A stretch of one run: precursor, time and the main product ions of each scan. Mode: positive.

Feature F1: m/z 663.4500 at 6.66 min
| m/z | rel. int. |
|---|---|
| 319.1941 | 100 |
| 337.2049 | 87 |
| 184.0733 | 48 |
| 355.2163 | 10 |
| 320.1976 | 9 |
| 338.2089 | 8 |
| 86.0966 | 5 |
| 319.2294 | 5 |
| 185.0774 | 3 |
| 272.2054 | 3 |
| 599.6897 | 2 |
| 185.1339 | 2 |
| 343.2189 | 2 |
| 70.9881 | 2 |

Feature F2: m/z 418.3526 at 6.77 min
| m/z | rel. int. |
|---|---|
| 184.0732 | 100 |
| 95.0848 | 19 |
| 272.7636 | 15 |

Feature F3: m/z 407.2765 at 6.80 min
| m/z | rel. int. |
|---|---|
| 407.2782 | 100 |
| 184.0734 | 13 |
| 297.2200 | 3 |
| 377.2610 | 2 |
| 295.1382 | 2 |
| 373.3788 | 2 |
| 228.2434 | 2 |
| 290.3181 | 2 |
| 67.0550 | 2 |
| 109.1375 | 2 |

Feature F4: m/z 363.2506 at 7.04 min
| m/z | rel. int. |
|---|---|
| 307.2266 | 100 |
| 125.0964 | 84 |
| 97.1014 | 73 |
| 140.1435 | 71 |
| 223.1305 | 68 |
| 306.2394 | 64 |
| 224.1340 | 63 |
| 322.2751 | 59 |
| 107.0858 | 59 |
| 109.1011 | 59 |
| 81.0701 | 56 |
| 86.0961 | 52 |
| 275.2013 | 50 |
| 130.9909 | 49 |

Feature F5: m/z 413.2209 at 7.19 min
| m/z | rel. int. |
|---|---|
| 311.1888 | 100 |
| 293.1783 | 50 |
| 367.2156 | 13 |
| 184.0726 | 8 |
| 312.1930 | 8 |
| 329.1990 | 6 |
| 334.2061 | 5 |
| 294.1818 | 4 |
| 56.9652 | 2 |
| 368.2195 | 1 |
| 356.8607 | 1 |
| 149.0122 | 1 |
| 109.1016 | 1 |
| 218.9758 | 1 |

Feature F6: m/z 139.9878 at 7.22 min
| m/z | rel. int. |
|---|---|
| 116.9719 | 100 |
| 57.9353 | 18 |
| 98.9613 | 10 |
| 74.0967 | 10 |
| 139.9879 | 5 |
| 56.9653 | 4 |
| 72.9374 | 2 |
| 67.9352 | 1 |
| 113.9638 | 1 |
| 126.9669 | 1 |
| 117.9755 | 1 |
| 83.0858 | 1 |
| 69.0701 | 1 |
| 55.0547 | 1 |

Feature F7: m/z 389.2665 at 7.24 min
| m/z | rel. int. |
|---|---|
| 389.2667 | 100 |
| 184.0729 | 22 |
| 265.1249 | 6 |
| 330.2809 | 5 |
| 74.8940 | 5 |
| 63.0397 | 4 |

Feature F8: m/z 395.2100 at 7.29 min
| m/z | rel. int. |
|---|---|
| 377.2001 | 100 |
| 84.9598 | 97 |
| 378.2036 | 12 |
| 102.9704 | 10 |
| 395.2106 | 5 |
| 184.0731 | 4 |
| 203.0219 | 3 |
| 67.0545 | 3 |
| 319.1940 | 3 |
| 95.0861 | 2 |
| 189.0043 | 2 |
| 123.1151 | 2 |
| 143.0013 | 2 |
| 86.0963 | 2 |

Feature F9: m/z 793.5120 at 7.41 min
| m/z | rel. int. |
|---|---|
| 319.1943 | 100 |
| 337.2048 | 68 |
| 393.2311 | 40 |
| 184.0734 | 30 |
| 320.1979 | 7 |
| 338.2087 | 7 |
| 439.2371 | 5 |
| 394.2341 | 4 |
| 86.0965 | 4 |
| 337.1640 | 3 |
| 185.0772 | 2 |
| 360.2215 | 1 |
| 355.2156 | 1 |
| 559.5501 | 1 |

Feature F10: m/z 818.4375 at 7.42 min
| m/z | rel. int. |
|---|---|
| 184.0734 | 100 |
| 325.2111 | 56 |
| 185.0765 | 14 |
| 62.9821 | 13 |
| 88.9973 | 11 |
| 86.0965 | 9 |
| 104.1066 | 3 |
| 326.2153 | 3 |
| 124.9995 | 3 |
| 598.8869 | 3 |
| 130.0681 | 3 |
| 102.0676 | 3 |
| 725.1694 | 2 |
| 268.1874 | 2 |

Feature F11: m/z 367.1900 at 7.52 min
| m/z | rel. int. |
|---|---|
| 303.1460 | 100 |
| 189.0056 | 54 |
| 174.9901 | 52 |
| 173.0108 | 49 |
| 321.1571 | 49 |
| 116.9719 | 43 |
| 158.9951 | 33 |
| 177.0056 | 27 |
| 285.1353 | 23 |
| 145.0158 | 18 |
| 131.0003 | 18 |
| 181.0525 | 17 |
| 116.9841 | 16 |
| 170.9947 | 13 |

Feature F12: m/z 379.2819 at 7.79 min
| m/z | rel. int. |
|---|---|
| 379.2806 | 100 |
| 184.0734 | 10 |
| 109.1011 | 8 |
| 296.7968 | 7 |
| 236.8494 | 7 |

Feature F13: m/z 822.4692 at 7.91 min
| m/z | rel. int. |
|---|---|
| 184.0734 | 100 |
| 327.2270 | 97 |
| 88.9974 | 22 |
| 86.0966 | 14 |
| 430.1751 | 13 |
| 328.2304 | 9 |
| 185.0771 | 4 |
| 162.9071 | 4 |
| 822.4738 | 3 |
| 62.9822 | 3 |
| 431.1788 | 3 |
| 249.9513 | 2 |
| 589.8425 | 2 |
| 444.1556 | 2 |

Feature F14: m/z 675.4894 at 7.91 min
| m/z | rel. int. |
|---|---|
| 319.1941 | 100 |
| 337.2047 | 74 |
| 339.2210 | 67 |
| 321.2100 | 38 |
| 395.2465 | 13 |
| 320.1961 | 11 |
| 184.0730 | 9 |
| 338.2073 | 5 |
| 337.2428 | 4 |
| 360.2216 | 4 |
| 362.2386 | 3 |
| 127.1115 | 2 |
| 465.2489 | 2 |
| 71.0857 | 2 |

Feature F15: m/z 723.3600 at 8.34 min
| m/z | rel. int. |
|---|---|
| 189.0057 | 100 |
| 185.0110 | 77 |
| 174.9899 | 60 |
| 199.0266 | 55 |
| 203.0219 | 51 |
| 339.1829 | 39 |
| 131.0001 | 15 |
| 181.0519 | 13 |
| 184.0739 | 13 |
| 308.9939 | 12 |
| 170.9950 | 12 |
| 325.0233 | 11 |
| 213.0408 | 11 |
| 167.0369 | 11 |

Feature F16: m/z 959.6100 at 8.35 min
| m/z | rel. int. |
|---|---|
| 189.0056 | 100 |
| 185.0109 | 71 |
| 199.0265 | 60 |
| 203.0219 | 49 |
| 174.9902 | 40 |
| 339.1829 | 33 |
| 131.0002 | 32 |
| 213.0410 | 27 |
| 181.0522 | 27 |
| 167.0365 | 13 |
| 325.0248 | 13 |
| 337.1653 | 12 |
| 170.9939 | 12 |
| 353.0547 | 11 |

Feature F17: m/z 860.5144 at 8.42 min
| m/z | rel. int. |
|---|---|
| 184.0734 | 100 |
| 86.0966 | 21 |
| 283.9978 | 15 |
| 268.0035 | 10 |
| 185.0769 | 7 |
| 124.9998 | 4 |
| 104.1071 | 3 |
| 186.0771 | 2 |
| 81.0700 | 2 |
| 341.3047 | 2 |
| 693.0645 | 2 |
| 632.3539 | 2 |
| 355.9918 | 2 |
| 327.3043 | 2 |

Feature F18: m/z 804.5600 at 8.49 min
| m/z | rel. int. |
|---|---|
| 184.0735 | 100 |
| 86.0963 | 21 |
| 146.9817 | 18 |
| 124.9997 | 3 |
| 140.0681 | 3 |
| 494.7057 | 3 |
| 233.0504 | 2 |
| 59.0496 | 2 |

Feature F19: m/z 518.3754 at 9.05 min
| m/z | rel. int. |
|---|---|
| 361.1923 | 100 |
| 417.2552 | 49 |
| 305.1296 | 27 |
| 473.3170 | 27 |
| 249.0671 | 19 |
| 418.2586 | 6 |
| 362.1943 | 5 |
| 474.3239 | 3 |
| 495.3421 | 3 |
| 247.0705 | 3 |
| 292.7650 | 3 |
| 479.5623 | 3 |
| 128.1669 | 3 |
| 127.0440 | 3 |

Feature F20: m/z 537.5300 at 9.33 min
| m/z | rel. int. |
|---|---|
| 282.2786 | 100 |
| 281.2946 | 34 |
| 299.3054 | 25 |
| 283.2808 | 7 |

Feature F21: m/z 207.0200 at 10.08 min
| m/z | rel. int. |
|---|---|
| 115.9641 | 100 |
| 133.9746 | 23 |
| 184.0021 | 11 |
| 165.9912 | 7 |
| 116.9723 | 5 |
| 156.9908 | 4 |
| 122.9252 | 2 |
| 94.0933 | 1 |

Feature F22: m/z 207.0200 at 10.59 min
| m/z | rel. int. |
|---|---|
| 115.9641 | 100 |
| 133.9745 | 24 |
| 184.0011 | 12 |
| 165.9910 | 7 |
| 156.9906 | 4 |
| 116.9720 | 2 |
| 142.9756 | 2 |
| 165.1142 | 2 |
| 138.9798 | 1 |
| 166.0726 | 1 |

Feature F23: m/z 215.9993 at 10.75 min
| m/z | rel. int. |
|---|---|
| 87.9771 | 100 |
| 173.9889 | 40 |
| 82.0515 | 5 |

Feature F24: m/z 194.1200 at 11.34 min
| m/z | rel. int. |
|---|---|
| 194.1170 | 100 |
| 135.0439 | 60 |
| 87.9770 | 20 |
| 58.0656 | 18 |
| 100.9605 | 4 |
| 61.0613 | 3 |

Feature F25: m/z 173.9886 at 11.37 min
| m/z | rel. int. |
|---|---|
| 118.9674 | 100 |
| 132.0806 | 58 |

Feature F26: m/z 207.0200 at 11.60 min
| m/z | rel. int. |
|---|---|
| 115.9641 | 100 |
| 133.9747 | 25 |
| 184.0018 | 12 |
| 165.9910 | 7 |
| 116.9720 | 5 |
| 156.9909 | 3 |

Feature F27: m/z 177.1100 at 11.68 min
| m/z | rel. int. |
|---|---|
| 136.0868 | 100 |
| 89.0597 | 95 |
| 137.0945 | 22 |

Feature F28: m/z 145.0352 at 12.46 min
| m/z | rel. int. |
|---|---|
| 122.0192 | 100 |
| 121.9662 | 76 |
| 62.9294 | 13 |
| 103.9553 | 12 |
| 84.9597 | 10 |
| 126.9554 | 9 |
| 118.9677 | 6 |
| 104.0083 | 5 |
| 97.0075 | 5 |
| 90.9478 | 4 |
| 55.9349 | 3 |
| 145.0356 | 1 |
| 123.0224 | 1 |
| 72.9373 | 1 |

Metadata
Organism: Mus musculus
Mass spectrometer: Q Exactive
Preparation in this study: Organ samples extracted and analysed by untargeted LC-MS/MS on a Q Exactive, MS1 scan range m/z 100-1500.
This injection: sex: female
Data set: ABX 3D Mouse Plates 22-28
